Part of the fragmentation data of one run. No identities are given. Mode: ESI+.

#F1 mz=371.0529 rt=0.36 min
|| Peak m/z || Rel. Int. [%] ||
|| 317.0358 || 100 ||
|| 268.2474 || 47 ||
|| 195.0219 || 42 ||
|| 116.9618 || 25 ||
|| 297.2320 || 19 ||
|| 337.0489 || 16 ||
|| 298.2167 || 15 ||
|| 354.0698 || 12 ||
|| 280.2099 || 10 ||
|| 328.9888 || 10 ||
|| 268.9357 || 9 ||
|| 184.8483 || 9 ||
|| 355.0424 || 8 ||
|| 292.9836 || 8 ||
|| 59.0579 || 4 ||
|| 353.2152 || 4 ||
|| 129.0437 || 4 ||
|| 353.0309 || 2 ||

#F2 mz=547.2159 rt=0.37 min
|| Peak m/z || Rel. Int. [%] ||
|| 530.1606 || 100 ||
|| 529.1721 || 63 ||
|| 511.1674 || 24 ||
|| 341.0941 || 22 ||
|| 295.0884 || 13 ||
|| 470.1375 || 12 ||
|| 257.0763 || 10 ||
|| 299.0801 || 10 ||
|| 512.1586 || 8 ||
|| 484.1706 || 8 ||
|| 314.0805 || 8 ||
|| 483.1626 || 8 ||
|| 376.1504 || 7 ||
|| 428.1240 || 5 ||
|| 494.1409 || 5 ||
|| 300.1085 || 5 ||
|| 268.0968 || 4 ||
|| 429.1636 || 4 ||

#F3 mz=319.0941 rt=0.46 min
|| Peak m/z || Rel. Int. [%] ||
|| 319.0940 || 100 ||
|| 138.9386 || 44 ||
|| 136.9397 || 26 ||
|| 220.9410 || 18 ||
|| 236.9147 || 11 ||
|| 218.9434 || 10 ||
|| 94.9303 || 6 ||
|| 274.9109 || 4 ||
|| 234.9200 || 3 ||
|| 122.9232 || 2 ||
|| 220.9001 || 2 ||
|| 120.9698 || 1 ||
|| 176.8769 || 1 ||
|| 160.9004 || 1 ||
|| 176.9267 || 1 ||

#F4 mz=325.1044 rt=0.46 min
|| Peak m/z || Rel. Int. [%] ||
|| 325.1060 || 100 ||
|| 160.9035 || 28 ||
|| 243.0135 || 12 ||
|| 136.9381 || 6 ||
|| 243.0348 || 4 ||
|| 135.1209 || 3 ||
|| 115.0768 || 3 ||
|| 144.9263 || 3 ||

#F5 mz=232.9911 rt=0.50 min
|| Peak m/z || Rel. Int. [%] ||
|| 232.9949 || 100 ||
|| 151.1239 || 7 ||
|| 150.9773 || 5 ||
|| 151.1398 || 4 ||
|| 173.0294 || 4 ||
|| 107.0923 || 3 ||
|| 217.1249 || 3 ||
|| 215.1703 || 3 ||
|| 150.9720 || 2 ||

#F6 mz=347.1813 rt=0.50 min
|| Peak m/z || Rel. Int. [%] ||
|| 347.1814 || 100 ||
|| 303.0300 || 9 ||
|| 285.0215 || 8 ||
|| 329.2051 || 7 ||
|| 287.0552 || 5 ||
|| 142.1039 || 4 ||
|| 195.0259 || 4 ||
|| 259.0371 || 3 ||
|| 172.9888 || 3 ||
|| 286.9962 || 3 ||
|| 116.1305 || 3 ||
|| 257.0277 || 3 ||
|| 241.0399 || 3 ||
|| 59.0625 || 3 ||
|| 199.0225 || 2 ||
|| 198.0149 || 2 ||
|| 133.0940 || 2 ||
|| 215.0449 || 2 ||

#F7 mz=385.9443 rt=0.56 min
|| Peak m/z || Rel. Int. [%] ||
|| 326.1704 || 100 ||
|| 286.1392 || 65 ||
|| 327.0735 || 62 ||
|| 59.0621 || 41 ||
|| 369.1361 || 41 ||
|| 323.1990 || 33 ||
|| 266.1450 || 28 ||
|| 153.0666 || 26 ||
|| 236.1039 || 26 ||
|| 369.2079 || 25 ||
|| 229.1016 || 19 ||
|| 287.1501 || 18 ||
|| 351.2686 || 16 ||
|| 131.0851 || 15 ||
|| 284.1549 || 14 ||
|| 118.0915 || 14 ||
|| 327.0838 || 8 ||
|| 160.9058 || 5 ||

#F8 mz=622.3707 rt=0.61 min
|| Peak m/z || Rel. Int. [%] ||
|| 622.3770 || 100 ||
|| 219.1729 || 72 ||
|| 387.1785 || 12 ||
|| 203.1449 || 3 ||
|| 105.0683 || 2 ||
|| 337.1187 || 2 ||
|| 605.3930 || 2 ||
|| 437.1845 || 2 ||
|| 415.2068 || 2 ||
|| 267.1203 || 2 ||
|| 208.1377 || 2 ||

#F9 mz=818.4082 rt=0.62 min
|| Peak m/z || Rel. Int. [%] ||
|| 415.2101 || 100 ||
|| 432.2363 || 48 ||
|| 387.1789 || 27 ||
|| 818.4069 || 20 ||
|| 404.2050 || 15 ||
|| 119.0857 || 11 ||
|| 281.1377 || 6 ||
|| 135.0801 || 3 ||
|| 267.1226 || 2 ||

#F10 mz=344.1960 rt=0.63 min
|| Peak m/z || Rel. Int. [%] ||
|| 327.0772 || 100 ||
|| 59.0627 || 90 ||
|| 344.1929 || 85 ||
|| 286.1428 || 70 ||
|| 201.0526 || 29 ||
|| 327.0077 || 20 ||
|| 143.0477 || 10 ||
|| 251.0480 || 9 ||
|| 133.0985 || 7 ||
|| 98.9859 || 7 ||
|| 251.0011 || 6 ||
|| 171.0471 || 6 ||
|| 135.0443 || 5 ||
|| 115.0595 || 5 ||
|| 291.2361 || 5 ||
|| 327.1957 || 5 ||
|| 77.0397 || 4 ||
|| 173.0592 || 4 ||

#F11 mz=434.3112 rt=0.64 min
|| Peak m/z || Rel. Int. [%] ||
|| 417.2169 || 100 ||
|| 119.0866 || 38 ||
|| 434.3105 || 38 ||
|| 120.0901 || 26 ||
|| 135.0805 || 15 ||
|| 136.0842 || 11 ||
|| 121.0927 || 7 ||
|| 283.1437 || 6 ||
|| 282.1417 || 5 ||
|| 59.0631 || 4 ||
|| 137.0877 || 4 ||
|| 416.2137 || 3 ||
|| 107.0873 || 3 ||
|| 399.2030 || 2 ||
|| 281.1381 || 2 ||

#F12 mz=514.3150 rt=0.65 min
|| Peak m/z || Rel. Int. [%] ||
|| 514.3140 || 100 ||
|| 100.1133 || 21 ||
|| 415.2097 || 15 ||
|| 119.0863 || 9 ||
|| 83.0879 || 2 ||
|| 135.0803 || 2 ||
|| 281.1372 || 2 ||
|| 454.1632 || 1 ||
|| 512.6785 || 1 ||
|| 55.0585 || 1 ||

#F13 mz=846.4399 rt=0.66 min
|| Peak m/z || Rel. Int. [%] ||
|| 415.2106 || 100 ||
|| 432.2371 || 43 ||
|| 846.4394 || 17 ||
|| 119.0866 || 11 ||
|| 281.1384 || 7 ||
|| 135.0813 || 3 ||

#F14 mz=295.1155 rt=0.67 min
|| Peak m/z || Rel. Int. [%] ||
|| 133.0661 || 100 ||
|| 237.0789 || 88 ||
|| 195.0361 || 56 ||
|| 116.9690 || 42 ||
|| 277.2171 || 32 ||
|| 277.1072 || 22 ||
|| 151.0742 || 17 ||
|| 149.0249 || 15 ||
|| 107.0919 || 15 ||
|| 107.0481 || 15 ||
|| 278.1843 || 13 ||
|| 278.2173 || 13 ||
|| 105.0712 || 12 ||
|| 239.1270 || 9 ||
|| 222.1228 || 8 ||
|| 103.0529 || 8 ||
|| 166.0853 || 7 ||
|| 127.0388 || 6 ||

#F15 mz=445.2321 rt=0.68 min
|| Peak m/z || Rel. Int. [%] ||
|| 445.2310 || 100 ||
|| 59.0631 || 29 ||
|| 194.1178 || 26 ||
|| 224.1080 || 16 ||
|| 271.2106 || 7 ||
|| 105.0340 || 6 ||
|| 252.1026 || 5 ||
|| 117.0720 || 4 ||
|| 134.0965 || 3 ||
|| 177.0903 || 2 ||
|| 253.1929 || 2 ||
|| 409.2726 || 1 ||
|| 211.1484 || 1 ||
|| 159.1181 || 1 ||
|| 119.0882 || 1 ||
|| 385.1849 || 1 ||
|| 253.2083 || 1 ||
|| 135.0796 || 1 ||

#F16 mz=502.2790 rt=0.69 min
|| Peak m/z || Rel. Int. [%] ||
|| 502.2784 || 100 ||
|| 88.0771 || 20 ||
|| 415.2115 || 18 ||
|| 119.0856 || 8 ||
|| 135.0832 || 2 ||
|| 281.1360 || 2 ||
|| 500.6948 || 1 ||
|| 70.0661 || 1 ||
|| 467.3513 || 1 ||
|| 467.3712 || 1 ||
|| 431.3330 || 1 ||
|| 416.2315 || 1 ||
|| 413.8910 || 1 ||
|| 305.2397 || 1 ||

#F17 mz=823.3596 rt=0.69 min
|| Peak m/z || Rel. Int. [%] ||
|| 437.1917 || 100 ||
|| 409.1602 || 35 ||
|| 823.3606 || 26 ||
|| 435.7980 || 3 ||

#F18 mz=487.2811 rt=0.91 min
|| Peak m/z || Rel. Int. [%] ||
|| 487.2783 || 100 ||
|| 59.0630 || 19 ||
|| 427.0091 || 5 ||
|| 469.3258 || 4 ||
|| 470.2272 || 3 ||
|| 452.3289 || 3 ||
|| 470.3756 || 2 ||
|| 73.0792 || 2 ||
|| 445.0342 || 1 ||
|| 119.0855 || 1 ||
|| 100.1143 || 1 ||
|| 485.7518 || 1 ||
|| 293.2751 || 1 ||
|| 452.3896 || 1 ||
|| 442.2201 || 1 ||
|| 232.9834 || 1 ||
|| 427.2171 || 1 ||
|| 416.3664 || 1 ||

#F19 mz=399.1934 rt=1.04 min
|| Peak m/z || Rel. Int. [%] ||
|| 343.1297 || 100 ||
|| 399.1974 || 96 ||
|| 119.0853 || 51 ||
|| 338.9659 || 37 ||
|| 287.0670 || 19 ||
|| 256.9640 || 19 ||
|| 299.1616 || 18 ||
|| 199.0718 || 15 ||
|| 227.0443 || 13 ||
|| 175.0124 || 8 ||
|| 356.9746 || 8 ||
|| 83.0486 || 8 ||
|| 381.3083 || 7 ||
|| 129.0710 || 6 ||
|| 120.0919 || 6 ||
|| 265.1290 || 6 ||
|| 339.2240 || 6 ||
|| 59.0625 || 5 ||

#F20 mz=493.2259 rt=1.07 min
|| Peak m/z || Rel. Int. [%] ||
|| 493.2255 || 100 ||
|| 476.2986 || 64 ||
|| 195.0339 || 61 ||
|| 420.2382 || 49 ||
|| 217.0179 || 42 ||
|| 59.0629 || 33 ||
|| 432.9554 || 33 ||
|| 364.1648 || 24 ||
|| 475.3554 || 20 ||
|| 419.2227 || 18 ||
|| 307.1078 || 12 ||
|| 252.0421 || 11 ||
|| 128.9520 || 10 ||
|| 439.3544 || 9 ||
|| 251.0516 || 7 ||
|| 127.0455 || 5 ||
|| 457.3694 || 5 ||
|| 432.9863 || 5 ||

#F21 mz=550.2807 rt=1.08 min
|| Peak m/z || Rel. Int. [%] ||
|| 550.2825 || 100 ||
|| 515.3700 || 48 ||
|| 533.3805 || 23 ||
|| 505.2290 || 19 ||
|| 119.0517 || 18 ||
|| 490.2870 || 17 ||
|| 105.0690 || 17 ||
|| 505.2175 || 16 ||
|| 265.1061 || 14 ||
|| 533.2034 || 10 ||
|| 497.3562 || 10 ||
|| 385.1442 || 9 ||
|| 334.1693 || 8 ||
|| 533.3566 || 5 ||
|| 505.2081 || 4 ||
|| 129.0522 || 4 ||
|| 445.9299 || 2 ||
|| 119.0859 || 1 ||

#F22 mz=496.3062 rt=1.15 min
|| Peak m/z || Rel. Int. [%] ||
|| 496.3060 || 100 ||
|| 263.1254 || 52 ||
|| 397.1964 || 28 ||
|| 100.1125 || 19 ||
|| 186.0788 || 10 ||
|| 283.1732 || 9 ||
|| 119.0871 || 7 ||
|| 184.0706 || 7 ||
|| 479.3544 || 6 ||
|| 478.3352 || 6 ||
|| 478.3129 || 5 ||
|| 133.0847 || 4 ||
|| 185.0750 || 4 ||
|| 177.1101 || 4 ||
|| 397.1643 || 3 ||
|| 397.2233 || 3 ||
|| 89.0701 || 3 ||
|| 479.3914 || 2 ||

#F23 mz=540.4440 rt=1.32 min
|| Peak m/z || Rel. Int. [%] ||
|| 540.4440 || 100 ||
|| 327.2088 || 19 ||
|| 482.3177 || 16 ||
|| 505.3976 || 15 ||
|| 327.1957 || 12 ||
|| 479.1743 || 12 ||
|| 469.3662 || 10 ||
|| 523.4330 || 8 ||
|| 133.0865 || 7 ||
|| 184.0711 || 6 ||
|| 133.0932 || 5 ||
|| 89.0572 || 5 ||
|| 198.1337 || 5 ||
|| 177.1058 || 4 ||
|| 477.3842 || 2 ||
|| 159.1155 || 1 ||

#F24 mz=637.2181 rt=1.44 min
|| Peak m/z || Rel. Int. [%] ||
|| 637.2163 || 100 ||
|| 620.4347 || 13 ||
|| 59.0630 || 12 ||
|| 559.3652 || 3 ||
|| 522.3491 || 2 ||
|| 577.3885 || 2 ||
|| 577.3728 || 2 ||
|| 619.4482 || 2 ||
|| 293.2360 || 2 ||
|| 493.2884 || 2 ||
|| 619.4172 || 1 ||
|| 520.3333 || 1 ||
|| 635.4088 || 1 ||
|| 195.0313 || 1 ||
|| 184.0732 || 1 ||
|| 292.2319 || 1 ||
|| 133.0852 || 1 ||
|| 166.0905 || 1 ||

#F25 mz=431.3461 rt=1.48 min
|| Peak m/z || Rel. Int. [%] ||
|| 431.3454 || 100 ||
|| 59.0627 || 64 ||
|| 237.0825 || 15 ||
|| 195.0363 || 12 ||
|| 311.2195 || 5 ||
|| 116.9662 || 5 ||
|| 371.2639 || 3 ||
|| 389.2740 || 2 ||
|| 134.9815 || 2 ||
|| 273.1779 || 1 ||

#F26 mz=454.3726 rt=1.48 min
|| Peak m/z || Rel. Int. [%] ||
|| 454.3696 || 100 ||
|| 283.1751 || 52 ||
|| 437.3455 || 48 ||
|| 133.0849 || 12 ||
|| 89.0598 || 12 ||
|| 177.1140 || 10 ||
|| 221.1398 || 4 ||
|| 437.2611 || 4 ||
|| 287.2562 || 3 ||
|| 437.3718 || 3 ||
|| 149.0253 || 3 ||
|| 243.2397 || 3 ||
|| 418.3754 || 3 ||
|| 239.1499 || 2 ||
|| 419.3284 || 2 ||
|| 232.9938 || 2 ||
|| 57.0730 || 2 ||
|| 223.1673 || 1 ||

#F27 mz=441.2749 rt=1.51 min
|| Peak m/z || Rel. Int. [%] ||
|| 59.0635 || 100 ||
|| 441.2814 || 83 ||
|| 315.1848 || 82 ||
|| 133.0860 || 27 ||
|| 340.2106 || 25 ||
|| 383.3229 || 20 ||
|| 89.0613 || 19 ||
|| 283.1842 || 17 ||
|| 177.1119 || 13 ||
|| 291.2337 || 11 ||
|| 119.0909 || 11 ||
|| 121.0728 || 7 ||
|| 380.9585 || 7 ||
|| 321.1755 || 6 ||

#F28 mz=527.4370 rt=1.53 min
|| Peak m/z || Rel. Int. [%] ||
|| 527.4385 || 100 ||
|| 59.0626 || 28 ||
|| 328.1999 || 6 ||
|| 509.2924 || 4 ||
|| 327.2001 || 3 ||
|| 386.2781 || 3 ||
|| 467.1370 || 2 ||
|| 467.2654 || 2 ||
|| 89.0606 || 2 ||
|| 510.4152 || 1 ||
|| 425.3018 || 1 ||
|| 195.0370 || 1 ||
|| 478.3283 || 1 ||
|| 386.2964 || 1 ||
|| 449.2746 || 1 ||
|| 177.1123 || 1 ||
|| 133.0960 || 1 ||
|| 492.3772 || 1 ||

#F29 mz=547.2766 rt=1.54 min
|| Peak m/z || Rel. Int. [%] ||
|| 530.3721 || 100 ||
|| 547.2844 || 46 ||
|| 184.0727 || 18 ||
|| 404.2334 || 16 ||
|| 292.2345 || 12 ||
|| 291.2327 || 10 ||
|| 133.0857 || 9 ||
|| 59.0627 || 8 ||
|| 529.3603 || 8 ||
|| 403.2312 || 8 ||
|| 248.2090 || 6 ||
|| 89.0608 || 6 ||
|| 185.0764 || 5 ||
|| 177.1129 || 5 ||
|| 336.2600 || 5 ||
|| 165.0912 || 4 ||
|| 247.2041 || 4 ||
|| 121.0652 || 4 ||

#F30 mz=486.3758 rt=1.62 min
|| Peak m/z || Rel. Int. [%] ||
|| 469.3881 || 100 ||
|| 433.3649 || 71 ||
|| 486.3748 || 69 ||
|| 415.3543 || 51 ||
|| 451.3766 || 25 ||
|| 405.3691 || 15 ||
|| 291.2299 || 12 ||
|| 397.3446 || 10 ||
|| 391.3557 || 8 ||
|| 409.3641 || 6 ||
|| 263.2355 || 5 ||
|| 367.3567 || 4 ||
|| 315.1771 || 4 ||
|| 309.2491 || 4 ||
|| 125.0915 || 4 ||
|| 273.2565 || 3 ||
|| 125.1270 || 3 ||
|| 165.0882 || 3 ||

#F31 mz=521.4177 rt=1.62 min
|| Peak m/z || Rel. Int. [%] ||
|| 521.4106 || 100 ||
|| 184.0721 || 87 ||
|| 195.0371 || 63 ||
|| 503.4049 || 27 ||
|| 503.3353 || 24 ||
|| 185.0759 || 22 ||
|| 104.1089 || 20 ||
|| 467.3837 || 14 ||
|| 485.3922 || 14 ||
|| 462.2587 || 12 ||
|| 116.9677 || 10 ||
|| 503.3178 || 10 ||
|| 391.3601 || 7 ||
|| 379.2912 || 7 ||
|| 461.1802 || 6 ||
|| 519.6551 || 6 ||
|| 105.1085 || 6 ||
|| 457.3904 || 5 ||

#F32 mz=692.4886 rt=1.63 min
|| Peak m/z || Rel. Int. [%] ||
|| 692.4920 || 100 ||
|| 498.3412 || 23 ||
|| 675.4716 || 22 ||
|| 518.3151 || 15 ||
|| 184.0708 || 6 ||
|| 497.3419 || 5 ||
|| 305.2459 || 5 ||
|| 589.1828 || 5 ||
|| 261.2214 || 4 ||
|| 632.2423 || 4 ||
|| 287.2323 || 3 ||
|| 675.4290 || 2 ||
|| 520.3084 || 2 ||
|| 133.0859 || 2 ||
|| 673.2765 || 1 ||
|| 221.1340 || 1 ||
|| 303.2724 || 1 ||
|| 535.3091 || 1 ||

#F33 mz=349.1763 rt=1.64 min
|| Peak m/z || Rel. Int. [%] ||
|| 349.1808 || 100 ||
|| 113.0585 || 3 ||
|| 59.0619 || 1 ||

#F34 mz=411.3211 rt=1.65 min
|| Peak m/z || Rel. Int. [%] ||
|| 217.0183 || 100 ||
|| 411.3170 || 30 ||
|| 293.1808 || 16 ||
|| 59.0631 || 11 ||
|| 311.1838 || 5 ||
|| 293.0030 || 3 ||
|| 150.0206 || 3 ||
|| 59.0765 || 3 ||
|| 232.9894 || 2 ||
|| 149.0254 || 2 ||

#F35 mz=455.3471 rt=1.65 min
|| Peak m/z || Rel. Int. [%] ||
|| 455.3434 || 100 ||
|| 314.2730 || 34 ||
|| 59.0628 || 25 ||
|| 373.2038 || 12 ||
|| 261.1164 || 9 ||
|| 395.1675 || 2 ||
|| 149.0194 || 1 ||

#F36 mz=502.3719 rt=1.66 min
|| Peak m/z || Rel. Int. [%] ||
|| 502.3686 || 100 ||
|| 485.3432 || 55 ||
|| 359.2035 || 19 ||
|| 291.2307 || 8 ||
|| 443.2710 || 7 ||
|| 247.2045 || 5 ||
|| 133.0854 || 5 ||
|| 165.0909 || 4 ||
|| 121.0644 || 3 ||
|| 89.0603 || 3 ||
|| 177.1124 || 3 ||
|| 209.1186 || 2 ||
|| 313.2767 || 2 ||
|| 271.1564 || 2 ||
|| 221.1393 || 1 ||
|| 184.0750 || 1 ||

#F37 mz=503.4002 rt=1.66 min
|| Peak m/z || Rel. Int. [%] ||
|| 486.3482 || 100 ||
|| 360.2085 || 32 ||
|| 292.2347 || 17 ||
|| 444.2786 || 14 ||
|| 133.0850 || 10 ||
|| 291.2254 || 9 ||
|| 359.2047 || 9 ||
|| 467.3914 || 8 ||
|| 165.0890 || 6 ||
|| 121.0631 || 6 ||
|| 248.2099 || 6 ||
|| 335.2595 || 6 ||
|| 89.0590 || 6 ||
|| 247.2070 || 5 ||
|| 166.0958 || 5 ||
|| 271.1568 || 3 ||
|| 177.1083 || 3 ||
|| 85.1031 || 3 ||

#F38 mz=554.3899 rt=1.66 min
|| Peak m/z || Rel. Int. [%] ||
|| 496.3372 || 100 ||
|| 184.0727 || 14 ||
|| 554.3918 || 10 ||
|| 478.3272 || 7 ||
|| 104.1077 || 2 ||

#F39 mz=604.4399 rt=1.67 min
|| Peak m/z || Rel. Int. [%] ||
|| 546.3514 || 100 ||
|| 604.4391 || 69 ||
|| 587.4180 || 15 ||
|| 184.0737 || 12 ||
|| 519.3253 || 6 ||
|| 528.3443 || 6 ||
|| 305.2489 || 3 ||
|| 104.1074 || 3 ||
|| 447.2619 || 3 ||
|| 133.0851 || 2 ||
|| 460.2468 || 2 ||

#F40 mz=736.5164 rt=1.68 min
|| Peak m/z || Rel. Int. [%] ||
|| 736.5165 || 100 ||
|| 618.1874 || 17 ||
|| 719.4854 || 14 ||
|| 542.3226 || 4 ||
|| 676.2319 || 4 ||
|| 305.2469 || 3 ||
|| 676.3013 || 3 ||
|| 89.0588 || 2 ||
|| 616.1597 || 2 ||
|| 568.3215 || 2 ||
|| 719.4446 || 2 ||
|| 676.2646 || 2 ||
|| 133.0852 || 2 ||
|| 518.3185 || 2 ||
|| 518.3356 || 2 ||
|| 177.1090 || 2 ||
|| 349.2745 || 1 ||
|| 617.1778 || 1 ||

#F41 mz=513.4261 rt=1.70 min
|| Peak m/z || Rel. Int. [%] ||
|| 328.2036 || 100 ||
|| 327.2018 || 97 ||
|| 496.3887 || 46 ||
|| 133.0861 || 39 ||
|| 89.0598 || 23 ||
|| 177.1093 || 20 ||
|| 134.0890 || 13 ||
|| 178.1131 || 11 ||
|| 409.1488 || 8 ||
|| 284.1737 || 7 ||
|| 283.1724 || 7 ||
|| 511.7902 || 7 ||
|| 90.0652 || 5 ||
|| 239.1444 || 5 ||
|| 221.1286 || 4 ||
|| 195.1211 || 4 ||
|| 460.3883 || 3 ||
|| 310.1937 || 3 ||

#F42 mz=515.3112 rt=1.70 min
|| Peak m/z || Rel. Int. [%] ||
|| 515.3115 || 100 ||
|| 478.3282 || 14 ||
|| 104.1075 || 11 ||
|| 419.2591 || 5 ||
|| 431.1878 || 5 ||
|| 485.7715 || 5 ||
|| 162.9481 || 4 ||
|| 475.2059 || 4 ||
|| 290.9411 || 3 ||
|| 478.2494 || 3 ||
|| 419.1946 || 3 ||
|| 86.0982 || 2 ||
|| 497.3344 || 2 ||
|| 313.2766 || 2 ||
|| 329.2087 || 2 ||
|| 236.9871 || 1 ||
|| 456.2520 || 1 ||
|| 281.2505 || 1 ||

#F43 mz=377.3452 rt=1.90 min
|| Peak m/z || Rel. Int. [%] ||
|| 256.9638 || 100 ||
|| 319.1915 || 45 ||
|| 59.0624 || 14 ||
|| 274.9747 || 11 ||
|| 195.0395 || 9 ||
|| 98.9739 || 8 ||
|| 317.1996 || 5 ||
|| 214.9450 || 4 ||
|| 100.1131 || 4 ||
|| 342.3255 || 3 ||
|| 317.0199 || 3 ||
|| 131.0887 || 3 ||

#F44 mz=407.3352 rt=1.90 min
|| Peak m/z || Rel. Int. [%] ||
|| 325.2150 || 100 ||
|| 224.0684 || 39 ||
|| 347.1813 || 21 ||
|| 390.1089 || 16 ||
|| 239.1487 || 15 ||
|| 298.0889 || 14 ||
|| 390.0974 || 5 ||
|| 368.7016 || 5 ||
|| 59.0651 || 2 ||

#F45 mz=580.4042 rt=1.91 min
|| Peak m/z || Rel. Int. [%] ||
|| 522.3536 || 100 ||
|| 580.4021 || 13 ||
|| 184.0739 || 11 ||
|| 504.3431 || 6 ||
|| 104.1073 || 2 ||

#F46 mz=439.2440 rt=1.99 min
|| Peak m/z || Rel. Int. [%] ||
|| 319.1937 || 100 ||
|| 379.2147 || 16 ||
|| 337.2061 || 10 ||
|| 439.2466 || 10 ||
|| 320.1995 || 3 ||
|| 263.1294 || 3 ||
|| 422.3619 || 2 ||
|| 119.0847 || 2 ||

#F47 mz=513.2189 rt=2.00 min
|| Peak m/z || Rel. Int. [%] ||
|| 513.2207 || 100 ||
|| 232.9821 || 22 ||
|| 319.1945 || 16 ||
|| 195.0360 || 10 ||
|| 250.9961 || 9 ||
|| 186.0796 || 7 ||
|| 337.2059 || 6 ||
|| 184.0779 || 5 ||
|| 461.9477 || 5 ||
|| 478.3921 || 5 ||
|| 148.8900 || 4 ||
|| 496.4196 || 3 ||
|| 319.2492 || 3 ||
|| 495.3573 || 3 ||
|| 460.3890 || 2 ||
|| 185.0802 || 2 ||
|| 251.0069 || 1 ||
|| 86.0980 || 1 ||

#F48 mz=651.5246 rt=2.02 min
|| Peak m/z || Rel. Int. [%] ||
|| 651.5222 || 100 ||
|| 59.0632 || 11 ||
|| 184.0741 || 3 ||
|| 633.3076 || 2 ||
|| 349.1907 || 2 ||
|| 457.2842 || 2 ||
|| 634.4606 || 2 ||
|| 531.0768 || 1 ||
|| 473.2539 || 1 ||
|| 634.4777 || 1 ||
|| 195.0384 || 1 ||
|| 457.3213 || 1 ||
|| 457.3515 || 1 ||
|| 281.1801 || 1 ||

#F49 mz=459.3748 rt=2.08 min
|| Peak m/z || Rel. Int. [%] ||
|| 459.3745 || 100 ||
|| 59.0633 || 52 ||
|| 441.3233 || 15 ||
|| 401.1905 || 14 ||
|| 195.0327 || 7 ||
|| 263.2324 || 6 ||
|| 347.1339 || 4 ||

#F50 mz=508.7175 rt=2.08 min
|| Peak m/z || Rel. Int. [%] ||
|| 491.3736 || 100 ||
|| 445.3556 || 71 ||
|| 491.2820 || 50 ||
|| 249.1886 || 36 ||
|| 100.1137 || 34 ||
|| 157.0973 || 28 ||
|| 219.2070 || 17 ||

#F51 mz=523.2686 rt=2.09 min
|| Peak m/z || Rel. Int. [%] ||
|| 184.0718 || 100 ||
|| 505.3480 || 70 ||
|| 185.0773 || 35 ||
|| 104.1082 || 28 ||
|| 521.6783 || 13 ||
|| 59.0633 || 12 ||
|| 505.4212 || 10 ||
|| 125.0008 || 7 ||
|| 105.1097 || 6 ||
|| 487.3904 || 6 ||
|| 463.1745 || 6 ||
|| 340.2896 || 5 ||
|| 86.0966 || 4 ||

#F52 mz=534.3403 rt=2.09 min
|| Peak m/z || Rel. Int. [%] ||
|| 534.3425 || 100 ||
|| 475.2665 || 33 ||
|| 517.2598 || 14 ||
|| 474.2590 || 6 ||
|| 119.0841 || 5 ||
|| 431.2253 || 5 ||
|| 146.9846 || 3 ||
|| 328.2890 || 3 ||
|| 327.2851 || 2 ||
|| 475.2099 || 2 ||
|| 104.1087 || 2 ||
|| 105.1102 || 1 ||
|| 517.3645 || 1 ||
|| 293.1181 || 1 ||
|| 329.2945 || 1 ||

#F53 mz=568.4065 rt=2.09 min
|| Peak m/z || Rel. Int. [%] ||
|| 510.3534 || 100 ||
|| 184.0737 || 13 ||
|| 568.4041 || 11 ||
|| 492.3445 || 6 ||
|| 104.1082 || 3 ||
|| 374.3017 || 3 ||

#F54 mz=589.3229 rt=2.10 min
|| Peak m/z || Rel. Int. [%] ||
|| 589.3253 || 100 ||
|| 59.0632 || 11 ||
|| 201.0446 || 4 ||
|| 395.0666 || 2 ||
|| 548.3007 || 2 ||
|| 572.4308 || 1 ||
|| 531.1595 || 1 ||
|| 529.2599 || 1 ||
|| 529.2990 || 1 ||
|| 529.3249 || 1 ||
|| 473.2706 || 1 ||
|| 571.4418 || 1 ||
|| 531.2831 || 1 ||
|| 426.3390 || 1 ||
|| 397.2033 || 1 ||
|| 395.2816 || 1 ||

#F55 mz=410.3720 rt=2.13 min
|| Peak m/z || Rel. Int. [%] ||
|| 410.3716 || 100 ||
|| 59.0628 || 47 ||
|| 149.0238 || 11 ||
|| 393.2213 || 3 ||
|| 352.3158 || 1 ||
|| 279.1617 || 1 ||
|| 261.1462 || 1 ||
|| 167.0339 || 1 ||

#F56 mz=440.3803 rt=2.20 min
|| Peak m/z || Rel. Int. [%] ||
|| 440.3829 || 100 ||
|| 241.1545 || 53 ||
|| 423.3559 || 51 ||
|| 240.1516 || 41 ||
|| 239.1506 || 31 ||
|| 133.0855 || 15 ||
|| 89.0614 || 13 ||
|| 320.2000 || 6 ||
|| 134.0896 || 6 ||
|| 135.0900 || 6 ||
|| 405.3368 || 6 ||
|| 90.0640 || 5 ||
|| 179.1177 || 4 ||
|| 177.1113 || 4 ||
|| 377.3418 || 4 ||
|| 195.1215 || 3 ||
|| 387.3284 || 3 ||
|| 363.1484 || 3 ||

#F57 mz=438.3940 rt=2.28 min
|| Peak m/z || Rel. Int. [%] ||
|| 239.1486 || 100 ||
|| 421.3499 || 55 ||
|| 133.0864 || 25 ||
|| 89.0611 || 15 ||
|| 177.1106 || 6 ||
|| 195.1232 || 4 ||
|| 151.0961 || 3 ||
|| 378.1961 || 2 ||
|| 221.1353 || 2 ||

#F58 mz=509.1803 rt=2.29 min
|| Peak m/z || Rel. Int. [%] ||
|| 509.1828 || 100 ||
|| 104.1088 || 7 ||
|| 453.1106 || 7 ||
|| 335.1740 || 6 ||
|| 195.0324 || 6 ||
|| 321.0334 || 5 ||
|| 453.1296 || 5 ||
|| 159.0829 || 4 ||
|| 147.1178 || 4 ||
|| 397.0508 || 4 ||
|| 215.1500 || 3 ||
|| 307.1192 || 3 ||
|| 251.0460 || 3 ||
|| 227.0457 || 3 ||
|| 223.0590 || 3 ||
|| 271.1965 || 2 ||
|| 147.0185 || 2 ||
|| 389.1488 || 2 ||

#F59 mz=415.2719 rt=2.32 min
|| Peak m/z || Rel. Int. [%] ||
|| 295.1939 || 100 ||
|| 355.2163 || 23 ||
|| 313.2047 || 22 ||
|| 373.2236 || 3 ||
|| 296.1994 || 3 ||

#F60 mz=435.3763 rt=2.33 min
|| Peak m/z || Rel. Int. [%] ||
|| 435.3749 || 100 ||
|| 59.0636 || 36 ||
|| 377.1945 || 17 ||
|| 417.3308 || 11 ||
|| 399.3307 || 11 ||
|| 295.1943 || 7 ||
|| 195.0360 || 5 ||
|| 314.9799 || 4 ||
|| 418.3376 || 4 ||
|| 393.1628 || 4 ||
|| 395.2120 || 3 ||
|| 279.2119 || 2 ||
|| 417.3858 || 2 ||
|| 136.9403 || 2 ||
|| 355.3503 || 2 ||
|| 178.9719 || 2 ||
|| 173.1277 || 2 ||
|| 417.2402 || 1 ||

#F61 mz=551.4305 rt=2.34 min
|| Peak m/z || Rel. Int. [%] ||
|| 295.1943 || 100 ||
|| 551.4348 || 95 ||
|| 534.2856 || 45 ||
|| 313.2057 || 28 ||
|| 119.0863 || 11 ||
|| 120.0897 || 6 ||
|| 491.2213 || 5 ||
|| 59.0630 || 5 ||
|| 357.2793 || 4 ||
|| 238.1672 || 3 ||
|| 237.1643 || 3 ||
|| 133.0648 || 3 ||
|| 533.4553 || 2 ||
|| 414.2026 || 2 ||
|| 310.1330 || 2 ||
|| 309.1299 || 2 ||

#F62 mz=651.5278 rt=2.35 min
|| Peak m/z || Rel. Int. [%] ||
|| 651.5238 || 100 ||
|| 184.0734 || 26 ||
|| 59.0635 || 13 ||
|| 607.3883 || 10 ||
|| 185.0764 || 7 ||
|| 489.2172 || 6 ||
|| 395.2181 || 3 ||
|| 457.3112 || 3 ||
|| 633.4023 || 3 ||
|| 457.3207 || 2 ||
|| 591.2520 || 2 ||
|| 547.2789 || 2 ||
|| 633.4299 || 2 ||
|| 395.0632 || 2 ||
|| 201.0431 || 2 ||
|| 395.2498 || 2 ||
|| 295.1936 || 2 ||
|| 195.0316 || 2 ||

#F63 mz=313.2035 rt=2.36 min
|| Peak m/z || Rel. Int. [%] ||
|| 295.1926 || 100 ||
|| 149.0230 || 51 ||
|| 91.0542 || 43 ||
|| 205.0883 || 19 ||
|| 65.0402 || 8 ||
|| 295.2235 || 6 ||
|| 268.1985 || 3 ||

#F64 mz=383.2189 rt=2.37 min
|| Peak m/z || Rel. Int. [%] ||
|| 119.0868 || 100 ||
|| 301.2090 || 44 ||
|| 147.1150 || 10 ||
|| 283.1495 || 9 ||
|| 83.0504 || 9 ||
|| 211.0545 || 9 ||
|| 353.1853 || 8 ||
|| 323.2618 || 6 ||
|| 323.1781 || 6 ||
|| 159.0188 || 6 ||
|| 135.0242 || 6 ||
|| 147.0782 || 5 ||
|| 327.1338 || 5 ||
|| 91.0546 || 5 ||
|| 59.0627 || 4 ||
|| 117.0714 || 4 ||
|| 57.0736 || 4 ||
|| 327.1520 || 4 ||

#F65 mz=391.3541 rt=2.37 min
|| Peak m/z || Rel. Int. [%] ||
|| 391.3520 || 100 ||
|| 149.0237 || 64 ||
|| 59.0622 || 64 ||
|| 167.0389 || 11 ||
|| 356.2849 || 8 ||
|| 195.0331 || 8 ||
|| 197.0385 || 7 ||
|| 356.3005 || 7 ||
|| 196.0297 || 6 ||
|| 116.9711 || 6 ||
|| 95.0900 || 5 ||
|| 359.2104 || 5 ||
|| 113.1487 || 4 ||
|| 121.0317 || 3 ||
|| 237.1757 || 1 ||

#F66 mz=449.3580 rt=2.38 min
|| Peak m/z || Rel. Int. [%] ||
|| 449.3640 || 100 ||
|| 431.3608 || 26 ||
|| 413.3365 || 11 ||
|| 195.0356 || 8 ||
|| 372.9764 || 6 ||
|| 59.0631 || 4 ||
|| 195.0415 || 4 ||

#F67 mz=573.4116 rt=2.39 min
|| Peak m/z || Rel. Int. [%] ||
|| 573.4196 || 100 ||
|| 453.1818 || 42 ||
|| 471.2014 || 38 ||
|| 195.0371 || 31 ||
|| 555.4354 || 12 ||
|| 513.2014 || 10 ||
|| 513.3242 || 7 ||
|| 454.1865 || 6 ||
|| 511.1824 || 4 ||
|| 317.1703 || 2 ||
|| 279.2307 || 2 ||
|| 256.9609 || 2 ||
|| 217.0150 || 2 ||
|| 463.5327 || 1 ||

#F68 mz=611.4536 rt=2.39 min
|| Peak m/z || Rel. Int. [%] ||
|| 295.1951 || 100 ||
|| 551.4349 || 94 ||
|| 576.4672 || 78 ||
|| 594.4755 || 62 ||
|| 611.4548 || 39 ||
|| 558.4578 || 28 ||
|| 313.2074 || 26 ||
|| 280.2343 || 21 ||
|| 279.2308 || 16 ||
|| 569.4378 || 15 ||
|| 281.1838 || 12 ||
|| 355.2274 || 11 ||
|| 404.3484 || 10 ||
|| 278.2137 || 7 ||
|| 540.4601 || 6 ||
|| 491.2059 || 6 ||
|| 355.2041 || 6 ||
|| 390.3439 || 5 ||

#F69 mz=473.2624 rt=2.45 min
|| Peak m/z || Rel. Int. [%] ||
|| 473.2642 || 100 ||
|| 195.0391 || 44 ||
|| 295.1940 || 32 ||
|| 59.0621 || 15 ||
|| 279.0924 || 13 ||
|| 279.0995 || 11 ||
|| 116.9653 || 11 ||
|| 134.9728 || 9 ||
|| 237.0796 || 8 ||
|| 201.0378 || 6 ||
|| 413.1016 || 5 ||
|| 279.0854 || 4 ||

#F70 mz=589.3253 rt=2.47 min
|| Peak m/z || Rel. Int. [%] ||
|| 589.3220 || 100 ||
|| 59.0631 || 13 ||
|| 395.0716 || 1 ||
|| 531.2801 || 1 ||
|| 411.1876 || 1 ||
|| 317.1875 || 1 ||
|| 395.2331 || 1 ||

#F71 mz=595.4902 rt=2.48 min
|| Peak m/z || Rel. Int. [%] ||
|| 577.4780 || 100 ||
|| 595.4864 || 56 ||
|| 559.4689 || 48 ||
|| 401.1900 || 40 ||
|| 560.4742 || 25 ||
|| 435.3487 || 17 ||
|| 391.3541 || 15 ||
|| 405.3731 || 11 ||
|| 279.2312 || 9 ||
|| 578.4755 || 7 ||
|| 421.3656 || 7 ||
|| 417.3351 || 6 ||
|| 542.4611 || 5 ||
|| 399.3296 || 4 ||
|| 419.3537 || 4 ||
|| 417.3690 || 4 ||
|| 317.2680 || 4 ||
|| 463.3782 || 4 ||

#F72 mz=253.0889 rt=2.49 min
|| Peak m/z || Rel. Int. [%] ||
|| 195.0355 || 100 ||
|| 116.9679 || 63 ||
|| 59.0630 || 41 ||
|| 253.0889 || 10 ||
|| 134.9789 || 5 ||
|| 114.9514 || 2 ||
|| 152.9885 || 2 ||

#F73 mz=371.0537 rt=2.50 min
|| Peak m/z || Rel. Int. [%] ||
|| 371.0538 || 100 ||
|| 195.0366 || 87 ||
|| 116.9684 || 46 ||
|| 329.0015 || 20 ||
|| 59.0634 || 20 ||
|| 353.0538 || 15 ||
|| 268.9494 || 15 ||
|| 310.9952 || 10 ||
|| 268.2595 || 10 ||
|| 232.9796 || 7 ||
|| 355.0642 || 7 ||
|| 184.8543 || 5 ||
|| 293.0066 || 4 ||
|| 88.9427 || 4 ||
|| 134.9779 || 3 ||
|| 178.0358 || 3 ||
|| 250.9883 || 3 ||
|| 129.0543 || 2 ||

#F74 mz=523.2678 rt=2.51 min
|| Peak m/z || Rel. Int. [%] ||
|| 403.2115 || 100 ||
|| 523.2670 || 73 ||
|| 505.4184 || 29 ||
|| 463.2148 || 20 ||
|| 184.0743 || 14 ||
|| 469.4078 || 11 ||
|| 59.0629 || 8 ||
|| 481.2293 || 8 ||
|| 421.2227 || 7 ||
|| 385.2981 || 5 ||
|| 321.2096 || 5 ||
|| 357.2829 || 4 ||
|| 239.0020 || 4 ||
|| 235.1452 || 4 ||
|| 329.2626 || 4 ||
|| 505.3355 || 4 ||
|| 465.2371 || 4 ||
|| 421.1902 || 3 ||

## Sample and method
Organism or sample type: Homo sapiens
Study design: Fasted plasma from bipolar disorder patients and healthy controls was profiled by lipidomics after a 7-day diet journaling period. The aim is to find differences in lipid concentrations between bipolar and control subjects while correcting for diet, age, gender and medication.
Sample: method: positive mode QTOF; material: fasted plasma; clinical group: healthy control
Study: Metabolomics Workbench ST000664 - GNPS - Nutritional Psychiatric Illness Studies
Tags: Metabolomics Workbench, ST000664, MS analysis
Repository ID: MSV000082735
